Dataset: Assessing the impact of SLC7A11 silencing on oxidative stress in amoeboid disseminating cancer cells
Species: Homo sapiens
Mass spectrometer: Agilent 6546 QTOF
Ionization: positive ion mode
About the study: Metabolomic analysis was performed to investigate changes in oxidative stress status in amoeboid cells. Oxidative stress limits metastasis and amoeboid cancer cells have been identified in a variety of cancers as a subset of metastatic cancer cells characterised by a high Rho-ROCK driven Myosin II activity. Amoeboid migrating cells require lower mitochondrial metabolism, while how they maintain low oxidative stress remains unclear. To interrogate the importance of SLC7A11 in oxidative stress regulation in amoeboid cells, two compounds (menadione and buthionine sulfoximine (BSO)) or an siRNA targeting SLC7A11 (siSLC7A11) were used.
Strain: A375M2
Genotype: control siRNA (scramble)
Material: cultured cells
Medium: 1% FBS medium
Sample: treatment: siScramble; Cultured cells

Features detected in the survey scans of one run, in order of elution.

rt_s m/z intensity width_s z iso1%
559 123.045 1.0e4 9 - -
559 165.054 8.4e3 6 - -
559 126.188 7.2e3 11 - -
559 150.075 6.9e3 15 - -
559 359.979 5.9e3 15 - -
559 719.984 5.9e3 16 - -
559 521.037 5.6e3 5 - -
559 364.981 5.6e3 15 - -
560 265.102 2.5e4 13 1 25
560 490.097 2.5e4 14 - -
560 329.062 2.5e4 13 - -
560 396.896 1.6e4 18 - -
560 681.171 7.4e3 5 - -
560 780.886 6.5e3 16 - -
560 846.207 5.9e3 5 - -
560 174.023 5.4e3 15 - -
561 440.861 1.2e4 16 - -
561 112.006 8.8e3 18 - -
561 524.006 8.4e3 13 - -
561 956.845 6.3e3 12 - -
561 189.041 6.0e3 14 - -
562 401.939 2.5e4 18 - -
562 182.020 2.1e4 16 1 12
562 363.991 2.1e4 14 1 18
562 202.924 2.0e4 49 - -
562 418.878 1.6e4 17 - -
562 677.130 1.1e4 16 - -
562 571.885 1.0e4 18 - -
562 409.182 9.6e3 6 - -
562 551.001 8.5e3 14 - -
562 758.904 8.2e3 15 - -
562 192.032 7.0e3 13 - -
562 361.968 6.8e3 14 - -
562 769.827 6.2e3 20 - -
562 791.812 6.1e3 13 - -
562 101.011 6.0e3 15 - -
562 594.843 5.9e3 16 - -
562 716.039 5.9e3 13 - -
562 341.042 5.8e3 12 - -
562 616.821 5.7e3 17 - -
562 764.929 5.6e3 12 - -
562 492.096 5.5e3 13 - -
562 683.039 5.4e3 14 - -
562 344.043 5.2e3 14 - -
563 577.901 2.4e4 15 1 14
563 555.918 2.2e4 15 1 14
563 331.086 1.9e4 14 1 22
563 599.883 1.6e4 14 - -
563 668.048 1.4e4 12 - -
563 531.007 1.3e4 12 1 18
563 398.874 1.1e4 74 - -
563 572.994 1.0e4 15 - -
563 333.072 9.2e3 14 - -
563 474.119 7.8e3 12 - -
563 786.900 7.6e3 17 - -
563 593.864 7.5e3 19 - -
563 534.081 7.4e3 11 - -
563 752.889 7.0e3 14 - -
563 599.387 6.8e3 6 1 50
563 738.033 6.8e3 13 - -
563 380.946 6.7e3 15 - -
563 539.982 6.4e3 14 - -
563 764.915 6.2e3 15 - -
563 321.979 5.3e3 13 - -
564 363.980 2.6e4 16 - -
564 544.995 2.4e4 15 - -
564 848.186 2.3e4 7 1 39
564 127.065 2.2e4 18 - -
564 452.149 2.0e4 13 1 38
564 407.956 1.9e4 16 - -
564 714.942 1.6e4 14 - -
564 736.922 1.3e4 14 1 26
564 369.042 1.2e4 10 - -
564 533.938 1.2e4 16 - -
564 661.153 9.7e3 14 1 49
564 524.994 9.5e3 14 - -
564 167.059 9.2e3 14 - -
564 491.099 8.6e3 14 1 39
564 732.016 8.3e3 16 1 39
564 736.940 7.2e3 11 - -
564 775.844 7.2e3 12 - -
564 654.770 6.2e3 14 - -
564 328.067 6.2e3 13 - -
564 753.862 6.1e3 16 - -
564 720.948 5.9e3 14 - -
564 699.121 5.7e3 8 - -
564 417.909 5.7e3 17 - -
564 722.934 5.7e3 15 - -
564 342.012 5.6e3 11 - -
564 330.065 5.5e3 12 - -
564 742.933 5.5e3 14 - -
564 254.065 5.4e3 11 - -
565 682.037 2.3e4 14 - -
565 512.091 2.2e4 16 - -
565 496.113 2.0e4 14 1 36
565 566.978 1.8e4 16 1 21
565 100.028 1.6e4 16 - -
565 621.865 1.1e4 15 - -
565 487.044 9.7e3 12 - -
565 420.856 9.3e3 18 - -
565 632.788 8.9e3 16 - -
565 299.996 8.2e3 16 - -
565 560.960 7.1e3 16 - -
565 700.954 6.4e3 14 - -
565 381.943 6.3e3 16 - -
565 797.825 5.4e3 17 - -
565 710.025 5.4e3 16 - -
565 155.154 5.2e3 12 - -
566 332.076 1.1e4 16 - -
566 287.084 1.0e4 15 - -
566 124.060 1.0e4 17 - -
566 671.113 8.7e3 15 - -
566 316.211 7.4e3 6 - -
566 725.999 6.5e3 17 1 39
566 655.134 5.6e3 15 - -
566 399.126 5.4e3 6 - -
567 380.959 9.3e3 17 - -
567 275.145 5.3e3 6 - -
569 114.091 2.4e4 7 - -
569 377.144 7.2e3 6 - -
569 246.179 5.5e3 10 - -
570 187.096 7.2e3 8 - -
571 407.187 1.3e4 8 - -
572 521.037 6.7e3 6 - -
572 315.013 5.7e3 10 - -
572 230.889 5.5e3 85 - -
573 696.535 2.3e4 5 1 36
573 372.121 1.8e4 6 1 15
573 359.762 1.1e4 5 2 63
573 134.059 7.6e3 6 - -
573 251.102 7.2e3 7 - -
573 127.072 7.0e3 24 - -
573 718.519 6.2e3 5 - -
573 119.049 6.0e3 5 - -
574 107.049 1.6e4 6 - -
574 165.054 1.5e4 7 - -
574 249.156 1.5e4 23 - -
574 351.091 8.4e3 7 - -
575 370.159 1.0e4 7 - -
575 453.208 5.8e3 7 - -
575 415.252 5.3e3 6 - -
576 432.278 1.5e4 6 1 25
576 195.112 1.2e4 9 - -
576 255.096 1.2e4 13 - -
576 756.120 1.0e4 13 1 46
576 816.056 7.3e3 16 1 38
576 169.133 5.5e3 4 - -
577 113.023 1.7e4 30 - -
577 778.109 1.6e4 14 1 40
577 198.140 1.1e4 7 - -
577 287.096 1.0e4 6 - -
577 800.090 9.1e3 15 1 34
577 810.040 8.8e3 14 - -
577 954.069 7.0e3 14 1 44
577 143.081 6.7e3 9 - -
577 320.120 6.2e3 6 - -
577 155.118 6.0e3 7 - -
577 247.105 5.7e3 6 - -
577 201.101 5.6e3 53 - -
577 317.542 5.6e3 16 - -
578 794.074 1.7e4 14 1 36
578 209.091 1.4e4 13 1 24
578 970.035 9.7e3 13 1 37
578 212.037 9.6e3 13 - -
578 133.031 9.5e3 5 - -
578 1137.339 7.8e3 9 1 60
578 567.361 6.0e3 4 - -
578 227.101 5.7e3 9 - -
579 370.105 2.3e4 12 1 19
579 297.086 9.3e3 6 - -
579 1115.360 7.9e3 9 1 66
579 986.003 7.2e3 14 - -
579 416.110 7.1e3 12 - -
579 128.070 6.6e3 14 - -
580 291.094 2.3e4 7 1 15
580 158.026 2.1e4 12 1 13
580 340.258 1.9e4 8 1 28
580 287.068 1.8e4 12 1 18
580 267.079 1.8e4 12 2 24
580 455.158 1.6e4 12 1 25
580 948.057 1.5e4 13 1 36
580 624.129 9.3e3 13 1 33
580 758.108 8.9e3 12 1 35
580 618.114 7.7e3 14 1 34
580 603.147 7.7e3 16 1 35
580 113.005 6.6e3 9 - -
580 756.133 6.5e3 14 1 47
580 932.088 6.4e3 12 1 52
580 992.018 6.3e3 15 1 43
580 421.166 5.7e3 5 - -
580 272.185 5.2e3 6 - -
581 405.524 1.1e4 13 1 28
581 290.581 8.4e3 13 2 55
581 275.567 7.5e3 13 2 34
581 204.039 6.8e3 17 - -
581 633.465 6.4e3 6 1 44
581 317.235 5.8e3 4 - -
581 386.550 5.3e3 11 - -
582 277.078 1.0e4 8 - -
584 147.091 1.8e4 6 1 13
